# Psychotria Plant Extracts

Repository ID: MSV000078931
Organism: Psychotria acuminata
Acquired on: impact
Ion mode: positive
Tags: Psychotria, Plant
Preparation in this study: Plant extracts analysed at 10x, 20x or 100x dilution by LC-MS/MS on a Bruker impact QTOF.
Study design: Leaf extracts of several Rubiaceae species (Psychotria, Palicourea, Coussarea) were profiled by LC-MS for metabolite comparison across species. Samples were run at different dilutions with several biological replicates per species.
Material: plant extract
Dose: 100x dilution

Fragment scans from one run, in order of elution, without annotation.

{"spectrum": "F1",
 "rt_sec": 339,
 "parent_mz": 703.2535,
 "moz": [144.0815, 703.2490, 170.0968, 657.2451, 511.1842, 685.2404, 658.2435, 529.1959, 349.1486, 145.0824, 386.1214, 686.2411, 143.0767, 250.0874, 530.1962, 282.1150, 158.0962, 317.1275, 512.1837, 513.1948, 184.0944, 164.0679],
 "h": [100, 39, 22, 21, 21, 14, 12, 11, 9, 8, 6, 6, 6, 6, 6, 5, 5, 5, 5, 4, 4, 4]}

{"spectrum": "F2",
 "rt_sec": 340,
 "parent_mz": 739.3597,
 "moz": [311.1232, 312.1089, 267.1320, 196.0953, 182.0823, 293.1148, 313.1133, 240.1217, 222.1058, 326.1267, 294.1006, 164.0711, 208.0951, 183.0854, 281.1131, 212.1270, 166.0825, 180.1039, 193.0850, 322.1542, 268.1416, 709.2991],
 "h": [100, 73, 27, 21, 19, 10, 10, 9, 7, 7, 7, 7, 6, 5, 5, 5, 4, 4, 4, 4, 4, 4]}

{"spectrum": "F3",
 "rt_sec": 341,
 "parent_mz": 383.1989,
 "moz": [223.1238, 144.0807, 251.1540, 249.1384, 351.1684, 221.1067, 224.1266, 170.0969, 235.1268, 252.1536, 208.0973, 250.1447, 222.1203, 180.0828, 352.1688, 168.0826, 143.0712, 247.1199, 156.0760, 323.1774, 194.0980, 145.0857],
 "h": [100, 42, 38, 36, 24, 23, 18, 15, 14, 14, 13, 12, 10, 10, 9, 8, 7, 7, 7, 7, 6, 6]}

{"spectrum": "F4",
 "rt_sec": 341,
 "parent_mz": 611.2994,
 "moz": [193.0864, 611.2963, 211.0995, 133.0641, 194.0886, 105.0718, 322.1361, 240.1208, 222.1105, 401.2082, 115.0549, 179.0676, 268.1569, 195.1091, 208.0976, 254.1375, 111.0783, 402.2082, 579.2640, 141.0540, 340.1520, 109.0662],
 "h": [100, 20, 16, 15, 12, 11, 10, 9, 8, 7, 7, 7, 7, 6, 6, 6, 6, 6, 5, 5, 5, 5]}

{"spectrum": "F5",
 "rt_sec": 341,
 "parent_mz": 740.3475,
 "moz": [312.1088, 311.1232, 182.0792, 240.1227, 313.1115, 267.1319, 196.0978, 208.0969, 180.1033, 222.1196, 294.0956, 164.0704, 211.0986, 402.1762, 293.1147, 340.1455, 740.3469, 179.0698, 326.1383, 352.1517, 183.0860, 194.1180],
 "h": [100, 66, 29, 19, 16, 14, 13, 10, 9, 8, 7, 6, 6, 5, 5, 5, 4, 4, 4, 4, 4, 4]}

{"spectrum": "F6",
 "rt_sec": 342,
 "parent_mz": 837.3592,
 "moz": [279.0970, 164.0711, 262.0729, 235.1088, 280.0993, 233.0962, 237.1223, 190.0851, 261.0831, 644.6094, 794.3715, 180.1037, 245.3095, 421.2320, 193.8214, 263.0765, 165.0648, 216.2500, 251.1197, 189.2081, 835.1512, 236.1062],
 "h": [100, 31, 30, 28, 15, 11, 11, 10, 9, 8, 8, 8, 8, 8, 8, 7, 7, 7, 7, 7, 7, 6]}

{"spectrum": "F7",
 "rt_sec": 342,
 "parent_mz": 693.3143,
 "moz": [279.0964, 270.0961, 235.1066, 164.0702, 294.1007, 336.1568, 293.1155, 262.0680, 178.0880, 280.0852, 281.1084, 337.1621, 208.0952, 276.0863, 165.0770, 253.1153, 249.1207, 298.0891, 297.1088, 261.0833, 180.1053, 188.0900],
 "h": [100, 55, 48, 46, 39, 35, 34, 32, 28, 28, 25, 23, 23, 22, 22, 21, 20, 20, 19, 17, 15, 15]}

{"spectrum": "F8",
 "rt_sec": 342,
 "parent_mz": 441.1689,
 "moz": [165.0558, 289.0622, 289.0971, 391.1288, 321.0862, 245.1070, 261.0656, 313.0962, 181.0757, 166.0588, 233.0730, 290.1044, 359.1018, 109.0653, 303.1118, 285.1018, 295.0857, 199.0870, 163.0402, 331.1075, 363.1343, 180.0694],
 "h": [100, 27, 26, 14, 12, 11, 11, 10, 10, 10, 9, 9, 8, 8, 8, 8, 7, 7, 6, 6, 6, 6]}

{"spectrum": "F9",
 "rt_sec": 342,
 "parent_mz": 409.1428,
 "moz": [391.1294, 333.1234, 381.1450, 165.0553, 263.0802, 289.0610, 287.0807, 363.1330, 181.0763, 276.1004, 409.1386, 321.0850, 289.0978, 382.1452, 359.1022, 336.1219, 303.1142, 331.1082, 235.0873, 180.0693, 261.0688, 392.1326],
 "h": [100, 97, 96, 71, 64, 59, 57, 56, 52, 51, 47, 44, 44, 39, 36, 33, 29, 29, 29, 28, 27, 27]}

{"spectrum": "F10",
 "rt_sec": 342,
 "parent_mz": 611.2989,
 "moz": [193.0860, 240.1215, 179.0694, 611.2972, 211.0984, 579.2695, 268.1539, 194.0910, 133.0659, 401.1989, 169.0869, 212.0989, 167.0628, 105.0738, 466.2269, 266.1389, 208.0975, 165.0570, 117.0684, 177.0521, 220.1146, 272.1490],
 "h": [100, 25, 22, 20, 17, 13, 13, 13, 12, 12, 12, 11, 10, 10, 10, 10, 9, 9, 9, 8, 8, 8]}

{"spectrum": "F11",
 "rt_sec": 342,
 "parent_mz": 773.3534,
 "moz": [211.0976, 141.0551, 212.0983, 773.3452, 144.0811, 179.0754, 111.0838, 165.0539, 272.1485, 123.0816, 213.1021, 741.3397, 142.0561, 254.1070, 373.1760, 252.0861, 401.2065, 240.1221, 391.1389, 183.0999, 402.2295, 222.1109],
 "h": [100, 64, 20, 14, 6, 6, 5, 5, 5, 4, 4, 4, 4, 4, 4, 4, 4, 4, 4, 4, 4, 3]}

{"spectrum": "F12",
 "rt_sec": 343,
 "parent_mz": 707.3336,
 "moz": [279.0965, 235.1056, 164.0704, 261.0902, 233.0915, 281.1107, 280.1006, 190.0864, 294.0968, 262.0757, 170.0925, 236.1058, 307.1294, 237.1196, 704.2516, 293.1214, 145.0859, 295.1076, 663.3211, 350.1701, 355.0759, 336.1484],
 "h": [100, 60, 35, 26, 17, 17, 17, 16, 16, 14, 10, 10, 10, 10, 9, 9, 8, 8, 8, 7, 7, 7]}

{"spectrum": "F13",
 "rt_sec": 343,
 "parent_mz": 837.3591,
 "moz": [279.0970, 261.0876, 235.1056, 164.0715, 262.0727, 281.1060, 793.3581, 236.1146, 237.1238, 294.0809, 794.3645, 559.2554, 217.1096, 180.1107, 224.0100, 165.0755, 560.2817, 435.1655, 392.8921, 234.0986, 796.3800, 166.9953],
 "h": [100, 14, 13, 13, 12, 10, 10, 9, 8, 7, 6, 6, 6, 5, 5, 5, 5, 5, 5, 5, 5, 5]}

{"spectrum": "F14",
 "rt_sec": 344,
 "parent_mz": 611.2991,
 "moz": [193.0860, 579.2705, 254.1363, 133.0670, 611.2922, 194.0908, 144.0818, 322.1386, 268.1536, 240.1201, 105.0689, 111.0801, 115.0506, 211.0980, 167.0716, 304.1342, 466.2079, 109.0656, 190.0866, 151.0764, 179.0713, 182.0831],
 "h": [100, 18, 16, 15, 14, 14, 13, 13, 13, 12, 12, 10, 9, 8, 8, 8, 8, 8, 8, 7, 7, 7]}

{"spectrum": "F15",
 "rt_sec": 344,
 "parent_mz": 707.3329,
 "moz": [279.0966, 235.1057, 164.0705, 262.0739, 280.1028, 240.1226, 294.0947, 261.0892, 281.1133, 236.1057, 308.1133, 233.0938, 166.0929, 296.1052, 165.0758, 378.1744, 254.1377, 170.1029, 221.1298, 664.3553, 663.3326, 351.1535],
 "h": [100, 38, 32, 27, 19, 14, 10, 10, 9, 9, 9, 8, 7, 7, 7, 7, 6, 6, 6, 6, 6, 5]}

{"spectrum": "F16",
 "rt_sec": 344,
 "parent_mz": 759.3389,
 "moz": [211.0980, 141.0560, 240.1250, 179.0719, 352.1617, 208.0982, 212.0983, 759.3431, 209.0986, 300.1564, 363.0345, 401.2003, 322.1298, 410.1636, 436.1791, 151.0774, 180.0759, 144.0187, 456.9077, 400.2031, 478.9927, 499.1503],
 "h": [100, 85, 66, 30, 26, 26, 26, 26, 24, 22, 19, 19, 19, 19, 18, 18, 18, 17, 17, 16, 16, 16]}

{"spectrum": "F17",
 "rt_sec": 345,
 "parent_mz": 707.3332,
 "moz": [279.0974, 164.0711, 235.1086, 262.0729, 308.1140, 236.1102, 280.0954, 190.0890, 294.0964, 261.0842, 311.1249, 336.1527, 221.1292, 296.1152, 237.1256, 170.0956, 144.0826, 165.0751, 233.0872, 263.0758, 411.2209, 281.1155],
 "h": [100, 43, 26, 25, 18, 14, 11, 11, 10, 9, 9, 8, 7, 7, 7, 7, 6, 6, 6, 6, 6, 6]}

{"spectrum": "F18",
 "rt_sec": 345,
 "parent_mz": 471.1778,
 "moz": [289.0618, 389.1169, 345.1270, 195.0642, 163.0395, 343.1063, 330.0964, 181.0790, 421.1331, 226.0731, 422.1367, 182.0806, 390.1099, 273.1100, 407.1143, 286.1098, 403.1372, 108.0569, 315.1217, 274.1057, 290.0678, 290.0980],
 "h": [100, 69, 52, 40, 37, 36, 34, 33, 33, 31, 28, 28, 28, 28, 28, 25, 25, 25, 24, 24, 23, 22]}

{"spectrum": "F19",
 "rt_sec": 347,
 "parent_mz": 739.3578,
 "moz": [312.1099, 311.1252, 267.1324, 196.0988, 182.0816, 313.1128, 240.1223, 166.0838, 294.0959, 179.0670, 295.0947, 296.1119, 222.1155, 326.1261, 211.0980, 739.3478, 482.1563, 183.0883, 237.0880, 141.0566, 160.8596, 252.0828],
 "h": [100, 98, 28, 18, 17, 16, 15, 15, 14, 12, 10, 10, 9, 7, 7, 7, 7, 7, 7, 6, 6, 6]}

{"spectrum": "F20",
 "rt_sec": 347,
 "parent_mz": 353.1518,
 "moz": [319.1409, 259.1235, 251.1207, 170.0961, 351.1777, 144.0800, 223.1243, 261.1394, 260.1257, 320.1494, 206.1172, 287.1156, 251.1497, 133.0622, 143.0877, 153.0705, 221.1052, 195.1019, 319.8505, 321.1466, 155.0735, 242.0909],
 "h": [100, 56, 52, 52, 39, 37, 37, 31, 30, 27, 25, 25, 23, 21, 18, 18, 18, 17, 16, 16, 15, 15]}

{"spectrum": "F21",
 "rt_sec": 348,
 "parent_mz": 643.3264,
 "moz": [151.0758, 193.0863, 211.0974, 109.0657, 179.0701, 643.3195, 111.0818, 141.0549, 113.0597, 165.0533, 133.0654, 238.1429, 167.0718, 268.1551, 300.1789, 183.1024, 144.0814, 105.0712, 611.2941, 225.1100, 169.0850, 121.0631],
 "h": [100, 88, 86, 71, 70, 67, 47, 36, 34, 31, 30, 28, 27, 26, 25, 24, 24, 20, 20, 20, 19, 18]}

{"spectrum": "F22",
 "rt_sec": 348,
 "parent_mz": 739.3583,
 "moz": [311.1230, 312.1093, 267.1332, 182.0806, 240.1225, 294.0993, 196.0959, 313.1113, 208.0993, 326.1227, 180.0989, 293.1109, 222.1136, 268.1349, 295.0949, 194.1136, 179.0709, 197.1029, 193.0906, 281.1094, 265.1186, 196.0082],
 "h": [100, 71, 30, 28, 19, 18, 17, 15, 14, 13, 12, 11, 10, 10, 8, 7, 6, 6, 6, 5, 5, 4]}

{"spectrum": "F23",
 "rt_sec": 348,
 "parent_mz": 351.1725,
 "moz": [144.0815, 170.0977, 259.1234, 351.1710, 319.1422, 146.0600, 178.0878, 249.1357, 260.1317, 155.0744, 210.0962, 321.1164, 115.0560, 233.1218, 128.0589, 156.0807, 251.1196, 320.1503, 168.0798, 183.0969, 209.1041, 287.1194],
 "h": [100, 60, 56, 53, 50, 35, 35, 35, 35, 35, 31, 29, 28, 27, 25, 25, 25, 25, 24, 24, 24, 23]}

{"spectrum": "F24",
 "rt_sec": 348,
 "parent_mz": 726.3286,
 "moz": [298.0915, 297.1093, 299.0977, 182.0848, 280.0871, 254.1352, 312.1093, 325.1403, 663.3337, 253.1208, 296.1141, 164.0736, 326.1122, 328.0975, 192.0742, 281.0905, 410.1359, 726.3261, 244.1077, 301.1572, 239.1270, 266.2463],
 "h": [100, 17, 15, 8, 8, 7, 7, 6, 5, 5, 4, 4, 4, 4, 4, 4, 4, 3, 3, 3, 3, 3]}

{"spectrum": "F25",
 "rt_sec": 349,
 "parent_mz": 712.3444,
 "moz": [284.1129, 240.0930, 280.0977, 254.1045, 279.0983, 285.1136, 236.1142, 164.0700, 293.1021, 165.0823, 392.1231, 241.1316, 308.1410, 252.0810, 308.1142, 499.6884, 336.1386, 109.0646, 152.0772, 268.1136, 241.0906, 383.1655],
 "h": [100, 40, 27, 27, 23, 21, 17, 15, 13, 12, 12, 12, 11, 11, 11, 10, 9, 9, 9, 9, 8, 8]}

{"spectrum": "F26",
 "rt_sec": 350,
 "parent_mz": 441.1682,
 "moz": [165.0549, 289.0601, 180.0679, 363.1312, 321.0861, 263.0757, 411.1561, 421.1378, 277.0970, 273.1023, 289.0989, 301.0973, 373.1183, 233.0703, 181.0753, 235.0871, 391.1235, 261.0792, 182.0840, 264.0853, 205.0782, 274.1136],
 "h": [100, 49, 47, 45, 45, 44, 39, 38, 36, 36, 35, 31, 31, 30, 30, 28, 28, 26, 25, 25, 25, 24]}

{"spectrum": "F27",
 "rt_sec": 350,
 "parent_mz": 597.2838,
 "moz": [240.1235, 208.0948, 179.0721, 323.1484, 167.0726, 241.1287, 222.1142, 165.0569, 147.0462, 209.0990, 199.0963, 258.1324, 190.0850, 193.0886, 140.0710, 171.1095, 180.0721, 180.1015, 234.1304, 322.1463, 170.0955, 152.0820],
 "h": [100, 49, 37, 27, 26, 25, 25, 23, 22, 20, 18, 18, 18, 17, 17, 17, 17, 16, 15, 15, 14, 13]}

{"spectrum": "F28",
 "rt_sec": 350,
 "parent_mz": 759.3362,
 "moz": [211.0977, 141.0551, 307.0720, 212.1006, 240.1200, 165.0554, 321.0837, 208.0946, 109.0300, 328.1262, 743.2213, 281.1906, 711.1781, 551.1531, 533.1403, 391.1168, 583.2327, 223.1200, 139.0394, 197.1170, 552.1570, 149.8883],
 "h": [100, 44, 20, 11, 11, 10, 9, 9, 9, 9, 8, 8, 8, 8, 7, 7, 7, 7, 7, 7, 7, 7]}

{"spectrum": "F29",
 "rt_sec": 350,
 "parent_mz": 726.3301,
 "moz": [298.0923, 299.0961, 297.1088, 182.0816, 296.1105, 192.0989, 312.1102, 253.1189, 280.0764, 178.0898, 326.1297, 409.1306, 726.3260, 176.1025, 325.1370, 293.0994, 100.1128, 332.1655, 167.0724, 183.0881, 263.1333, 130.1101],
 "h": [100, 28, 21, 19, 10, 9, 8, 8, 8, 7, 7, 7, 6, 6, 6, 6, 5, 5, 5, 5, 5, 5]}

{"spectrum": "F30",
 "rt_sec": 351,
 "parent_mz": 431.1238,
 "moz": [208.0963, 431.1210, 387.1336, 388.1408, 262.0759, 392.1364, 164.0715, 264.0790, 181.0758, 139.0371, 359.0974, 421.0812, 282.1258, 389.0835, 363.1272, 170.0947, 236.0919, 290.0636, 331.1112, 140.0292, 151.0798, 378.1191],
 "h": [100, 63, 56, 32, 30, 27, 23, 21, 19, 19, 18, 18, 17, 16, 16, 14, 14, 14, 13, 12, 12, 12]}

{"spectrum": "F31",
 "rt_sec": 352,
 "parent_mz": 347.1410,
 "moz": [245.1091, 165.0544, 182.0842, 315.1142, 287.1197, 144.0793, 319.1443, 137.0618, 166.0647, 303.1114, 269.1030, 154.0609, 243.0927, 244.1029, 286.1149, 307.1365, 246.1195, 333.1274, 147.0491, 201.0726, 316.1197, 101.0149],
 "h": [100, 75, 55, 46, 44, 41, 34, 31, 29, 26, 25, 23, 21, 20, 20, 20, 19, 18, 17, 16, 16, 16]}

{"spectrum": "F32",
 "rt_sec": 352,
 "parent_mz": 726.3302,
 "moz": [298.0907, 299.0977, 297.1052, 254.1089, 182.0833, 279.1036, 164.0694, 252.0864, 280.0905, 222.1084, 321.1301, 293.2279, 192.1059, 210.0867, 294.0938, 724.2822, 726.3304, 99.0502, 236.8884, 335.1830, 264.1199, 236.0865],
 "h": [100, 19, 16, 11, 10, 9, 7, 7, 7, 7, 6, 6, 6, 6, 6, 6, 6, 6, 6, 6, 5, 5]}

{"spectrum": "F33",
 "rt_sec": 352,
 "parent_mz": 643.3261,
 "moz": [643.3208, 211.0961, 151.0744, 141.0547, 179.0694, 193.0846, 183.0999, 611.2877, 111.0796, 113.0608, 225.1104, 133.0652, 268.1557, 300.1805, 240.1238, 109.0650, 401.2095, 165.0533, 167.0686, 208.0966, 194.0911, 402.2034],
 "h": [100, 87, 79, 71, 56, 53, 51, 36, 35, 35, 34, 32, 31, 28, 27, 26, 24, 24, 23, 22, 22, 21]}

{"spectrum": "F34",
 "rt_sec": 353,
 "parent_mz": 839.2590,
 "moz": [431.1211, 432.1218, 280.0819, 387.1281, 409.1400, 433.1256, 388.1341, 281.0833, 236.0885, 410.1379, 399.1005, 275.1115, 282.0954, 391.1247, 447.0806, 208.0970, 380.1713, 559.2668, 280.1253],
 "h": [100, 21, 19, 15, 10, 8, 5, 4, 4, 4, 3, 3, 3, 2, 2, 2, 2, 2, 2]}

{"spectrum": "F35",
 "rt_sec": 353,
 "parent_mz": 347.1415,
 "moz": [245.1070, 165.0536, 182.0863, 347.1388, 315.1125, 246.1098, 243.0929, 259.1236, 181.0730, 219.0860, 137.0631, 247.1196, 303.1234, 272.0959, 329.1360, 183.0846, 257.1062, 316.1220, 287.1186, 271.0818, 288.1234, 244.0955],
 "h": [100, 70, 54, 50, 44, 43, 32, 30, 25, 23, 21, 15, 15, 15, 15, 15, 14, 14, 13, 13, 13, 12]}

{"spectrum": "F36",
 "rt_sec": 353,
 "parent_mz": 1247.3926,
 "moz": [431.1215, 432.1219, 409.1411, 433.1255, 387.1258, 280.0761, 252.0887, 336.1643, 147.9550, 432.0114, 337.7678, 199.9172, 335.8867, 635.2845, 271.0577, 240.1183, 243.0359, 302.1145, 714.1891, 399.1019, 410.1414, 427.1603],
 "h": [100, 35, 24, 12, 10, 9, 8, 7, 6, 6, 6, 6, 5, 5, 5, 5, 5, 5, 5, 5, 5, 5]}

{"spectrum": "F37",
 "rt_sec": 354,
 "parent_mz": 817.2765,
 "moz": [409.1389, 410.1412, 381.1440, 363.1353, 391.1306, 382.1470, 377.1121, 395.1198, 345.1221, 331.1072, 359.1030, 411.1433, 378.1151, 346.1211, 287.0777, 337.1340, 392.1280, 336.1196],
 "h": [100, 23, 19, 13, 7, 6, 6, 5, 5, 5, 4, 4, 3, 3, 2, 2, 2, 2]}

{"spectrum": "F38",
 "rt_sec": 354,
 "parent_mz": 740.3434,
 "moz": [312.1075, 180.1012, 182.0797, 313.1109, 208.0974, 311.1225, 240.1212, 211.0958, 179.0692, 196.0975, 314.1107, 222.1126, 282.0964, 295.1048, 141.0585, 294.1018, 212.1282, 267.1328, 164.0719, 402.1719, 282.1267, 241.1230],
 "h": [100, 23, 23, 20, 16, 14, 13, 10, 9, 8, 7, 6, 5, 5, 4, 4, 4, 4, 4, 4, 4, 4]}

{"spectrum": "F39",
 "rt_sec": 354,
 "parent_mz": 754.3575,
 "moz": [326.1235, 196.0965, 327.1252, 164.0686, 325.1372, 166.0880, 296.1111, 347.1459, 328.1260, 180.1004, 322.1473, 391.1310, 754.3682, 179.0716, 208.0937, 326.1965, 106.9527, 246.1174, 348.1802, 326.2881, 120.0991, 167.0909],
 "h": [100, 30, 17, 15, 6, 6, 6, 5, 5, 5, 5, 4, 4, 4, 3, 3, 3, 3, 3, 3, 3, 3]}

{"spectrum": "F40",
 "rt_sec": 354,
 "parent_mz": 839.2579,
 "moz": [431.1169, 280.1197, 280.0831, 292.1620, 281.1158, 387.1432, 235.1152, 293.1158, 432.1279, 294.1013, 337.1534, 282.0970, 166.0902, 293.1720, 168.1004, 188.0735, 141.0532, 170.1010, 246.2048, 233.1266, 643.2707, 235.0483],
 "h": [100, 59, 57, 51, 35, 32, 31, 31, 29, 28, 28, 26, 24, 23, 21, 20, 19, 19, 19, 18, 17, 17]}

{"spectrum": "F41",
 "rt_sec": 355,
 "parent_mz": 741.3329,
 "moz": [312.1084, 240.1245, 313.1102, 208.0962, 182.0819, 180.1023, 311.1212, 179.0709, 211.0961, 141.0545, 282.0979, 196.0974, 402.1753, 222.1117, 209.0977, 308.1246, 152.1065, 197.0873, 322.1464, 267.1297, 314.1095, 340.1467],
 "h": [100, 15, 15, 13, 12, 9, 8, 8, 8, 6, 5, 4, 4, 4, 4, 3, 3, 3, 3, 3, 3, 3]}

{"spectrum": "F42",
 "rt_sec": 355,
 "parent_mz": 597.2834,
 "moz": [240.1246, 208.0953, 179.0711, 165.0552, 222.1134, 211.0968, 340.1512, 352.1653, 140.0748, 162.0937, 241.1236, 193.0852, 190.0848, 170.0935, 137.0609, 154.0879, 166.0527, 133.0690, 194.0875, 197.0782, 180.1006, 597.2752],
 "h": [100, 47, 26, 22, 19, 19, 17, 16, 13, 13, 13, 12, 12, 11, 11, 10, 10, 9, 9, 9, 9, 9]}

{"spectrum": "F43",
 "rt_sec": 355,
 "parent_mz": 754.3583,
 "moz": [326.1239, 196.0967, 327.1250, 166.0875, 240.1219, 296.1141, 377.1089, 180.1029, 164.0691, 208.0991, 328.1331, 409.1418, 391.1290, 378.1215, 131.0306, 754.3532, 179.0722, 145.0356, 322.1418, 326.0479, 308.1068],
 "h": [100, 24, 21, 8, 8, 6, 5, 4, 4, 3, 3, 3, 3, 3, 3, 3, 3, 2, 2, 2, 2]}

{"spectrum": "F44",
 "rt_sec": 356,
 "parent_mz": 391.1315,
 "moz": [180.0690, 303.1148, 331.1010, 259.1228, 345.1242, 164.0709, 257.1011, 181.0751, 347.1382, 333.1176, 287.1064, 286.1330, 226.0757, 244.0975, 258.1119, 285.1026, 227.0806, 373.1147, 273.1007, 314.1198, 289.0958, 144.0792],
 "h": [100, 88, 73, 66, 64, 63, 50, 48, 44, 42, 38, 38, 36, 33, 32, 30, 29, 28, 26, 25, 24, 23]}

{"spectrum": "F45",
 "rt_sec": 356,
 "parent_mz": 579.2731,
 "moz": [240.1215, 193.0848, 179.0692, 208.0978, 211.0955, 190.0924, 308.1284, 105.0716, 340.1609, 222.1060, 334.1530, 178.0822, 191.0697, 352.1601, 241.1264, 100.1149, 192.1036, 322.1454, 138.0629, 378.1370, 145.0710, 165.0555],
 "h": [100, 82, 56, 48, 30, 24, 24, 22, 21, 20, 19, 19, 19, 18, 17, 16, 16, 16, 15, 15, 14, 14]}

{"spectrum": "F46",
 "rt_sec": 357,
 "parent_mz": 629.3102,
 "moz": [229.1076, 629.3063, 179.0712, 211.0965, 222.1145, 165.0567, 141.0542, 230.1118, 139.0406, 240.1224, 193.0888, 243.1202, 109.0663, 123.0454, 151.0739, 135.0432, 161.0606, 369.1774, 180.0759, 123.0808, 322.1503, 300.1820],
 "h": [100, 51, 38, 29, 20, 17, 16, 15, 13, 13, 12, 12, 12, 11, 11, 10, 9, 9, 9, 9, 9, 8]}

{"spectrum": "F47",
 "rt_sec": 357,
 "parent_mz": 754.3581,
 "moz": [326.1233, 196.0970, 327.1267, 164.0707, 409.1408, 328.1268, 240.1228, 166.0875, 391.1314, 296.1079, 197.0987, 180.1030, 131.0345, 354.1535, 165.0739],
 "h": [100, 23, 19, 13, 7, 5, 4, 4, 3, 3, 3, 3, 3, 2, 2]}

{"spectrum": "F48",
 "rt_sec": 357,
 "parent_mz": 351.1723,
 "moz": [170.0962, 144.0818, 155.0732, 143.0744, 224.1286, 128.0630, 250.0874, 249.1387, 153.0611, 130.0681, 222.0927, 194.0929, 247.1199, 154.0655, 164.0692, 250.1409, 168.0821, 171.0964, 271.1202, 226.1030, 167.0710, 220.1043],
 "h": [100, 59, 43, 32, 31, 29, 27, 26, 25, 24, 24, 23, 22, 22, 20, 19, 19, 18, 18, 17, 16, 15]}

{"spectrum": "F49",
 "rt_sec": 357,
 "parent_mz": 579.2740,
 "moz": [240.1250, 193.0856, 208.0987, 179.0719, 322.1431, 209.1085, 178.0871, 147.0447, 117.0707, 194.0906, 204.0925, 211.0999, 577.2549, 222.1105, 223.1248, 262.1295, 308.1186, 241.1272, 308.0138, 193.0409, 397.0889, 95.9220],
 "h": [100, 65, 43, 38, 27, 22, 19, 17, 17, 17, 17, 16, 15, 15, 15, 13, 12, 11, 11, 11, 11, 10]}

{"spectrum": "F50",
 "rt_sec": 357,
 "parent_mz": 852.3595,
 "moz": [294.0960, 164.0703, 250.1072, 295.0999, 296.1087, 337.1404, 179.0720, 234.1123, 308.1165, 143.1649, 117.9388, 144.0798, 224.1351, 247.1490, 307.1725, 533.2773, 165.0722, 186.1516, 350.1743, 233.1085, 283.3074, 612.8575],
 "h": [100, 27, 13, 8, 7, 6, 6, 5, 5, 5, 5, 5, 5, 5, 5, 5, 5, 5, 4, 4, 4, 4]}

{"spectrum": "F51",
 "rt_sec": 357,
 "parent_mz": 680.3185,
 "moz": [252.0881, 254.1037, 253.0898, 222.0742, 234.0819, 164.0713, 351.1741, 266.1033, 222.1150, 480.2524, 208.0922, 309.1439, 190.0868, 255.1178, 280.0885, 275.1523, 391.1283, 343.0555, 140.0034, 284.1085, 351.2174, 433.9831],
 "h": [100, 34, 23, 18, 16, 12, 12, 12, 11, 11, 10, 10, 10, 9, 9, 9, 8, 8, 8, 7, 7, 7]}

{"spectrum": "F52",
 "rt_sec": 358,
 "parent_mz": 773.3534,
 "moz": [211.0978, 141.0562, 773.3462, 212.0997, 179.0711, 109.0293, 142.0576, 240.1215, 401.2041, 151.0761, 165.0573, 541.2562, 222.1095, 254.1422, 213.1039, 373.1497, 144.0802, 542.2570, 611.2867, 109.0612, 183.0666],
 "h": [100, 73, 20, 13, 11, 8, 5, 4, 4, 4, 4, 3, 3, 3, 3, 3, 3, 2, 2, 2, 2]}

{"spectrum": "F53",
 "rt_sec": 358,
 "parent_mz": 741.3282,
 "moz": [240.1232, 312.1085, 208.0966, 180.1021, 179.0714, 141.0548, 182.0801, 313.1063, 211.0957, 222.1147, 340.1551, 402.1783, 409.1381, 212.1255, 741.3226, 241.1256, 144.0826, 311.1238, 181.1018, 352.1565, 212.1019, 190.0846],
 "h": [100, 96, 79, 77, 40, 26, 24, 23, 20, 19, 15, 15, 15, 13, 13, 11, 11, 10, 10, 9, 9, 9]}

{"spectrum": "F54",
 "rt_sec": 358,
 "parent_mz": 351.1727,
 "moz": [170.0969, 144.0825, 282.1124, 155.0713, 130.0676, 224.1227, 194.0970, 223.1257, 168.0828, 193.0833, 222.0930, 156.0736, 219.0972, 165.0540, 251.0819, 128.0626, 154.0630, 205.0872, 246.1097, 120.0468, 208.0974, 169.0799],
 "h": [100, 97, 40, 38, 34, 34, 34, 33, 29, 25, 25, 24, 24, 23, 23, 22, 22, 22, 22, 22, 22, 22]}

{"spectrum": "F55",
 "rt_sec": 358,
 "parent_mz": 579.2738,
 "moz": [240.1234, 193.0856, 208.0978, 179.0684, 222.1149, 241.1297, 211.0955, 194.0864, 290.1175, 577.2528, 117.0701, 209.1035, 165.0523, 165.0898, 138.0516, 163.0707, 178.0874, 133.0635, 147.0448, 322.1430, 241.1548, 190.0838],
 "h": [100, 50, 43, 38, 28, 28, 21, 17, 17, 16, 15, 15, 15, 15, 14, 14, 14, 13, 13, 13, 13, 12]}

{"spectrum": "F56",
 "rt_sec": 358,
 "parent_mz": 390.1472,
 "moz": [180.0693, 164.0694, 344.1366, 226.0726, 181.0754, 199.0906, 200.0911, 209.0707, 286.1383, 354.1259, 165.0525, 165.0806, 302.0974, 284.1140, 340.1107, 287.1401, 328.1024, 317.1272, 167.2115, 372.1392, 179.0579, 314.1199],
 "h": [100, 73, 46, 32, 32, 27, 23, 22, 22, 21, 21, 20, 20, 19, 19, 18, 18, 17, 16, 16, 15, 14]}

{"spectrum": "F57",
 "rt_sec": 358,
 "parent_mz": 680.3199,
 "moz": [252.0866, 254.1003, 222.0770, 253.0899, 515.2367, 255.1089, 266.1012, 190.0846, 208.0968, 353.1825, 516.2260, 284.1140, 443.1754, 164.0723, 336.1555, 280.1211, 170.1015, 240.0851, 107.0502, 354.1891, 254.1438, 180.0991],
 "h": [100, 50, 21, 17, 16, 14, 14, 13, 13, 10, 8, 8, 7, 7, 7, 7, 7, 7, 6, 6, 6, 6]}

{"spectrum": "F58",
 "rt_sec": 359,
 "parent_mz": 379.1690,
 "moz": [170.0953, 263.1170, 165.0575, 171.1008, 155.0736, 137.0602, 210.1100, 247.0835, 168.0808, 143.0873, 182.0837, 224.0964, 287.1136, 245.1082, 247.1283, 128.0654, 264.1234, 143.0766, 248.1214, 246.1150, 277.1406, 316.1155],
 "h": [100, 45, 34, 26, 25, 21, 21, 18, 17, 17, 15, 14, 14, 14, 14, 13, 13, 13, 12, 12, 12, 12]}

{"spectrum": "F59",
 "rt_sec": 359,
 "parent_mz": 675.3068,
 "moz": [293.1121, 336.1567, 281.1186, 252.0885, 353.1853, 249.1207, 292.1655, 354.1881, 237.1216, 276.0885, 272.1488, 515.2390, 279.0979, 166.0844, 208.0958, 178.0861, 264.0909, 164.0687, 294.1004, 483.2052, 337.1496, 323.1413],
 "h": [100, 83, 76, 66, 55, 53, 47, 45, 44, 42, 39, 38, 30, 30, 27, 27, 26, 26, 25, 21, 21, 20]}

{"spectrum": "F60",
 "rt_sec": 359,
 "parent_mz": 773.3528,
 "moz": [141.0560, 211.0970, 773.3463, 212.1006, 179.0700, 541.2504, 254.1401, 109.0288, 142.0587, 165.0549, 240.1225, 413.2108, 123.0799, 401.2080, 611.2925, 198.1144, 268.1528, 190.0878, 111.0805, 151.0748, 193.0858, 402.2066],
 "h": [100, 94, 14, 13, 12, 6, 6, 5, 5, 4, 3, 3, 3, 3, 3, 3, 3, 3, 3, 3, 3, 2]}
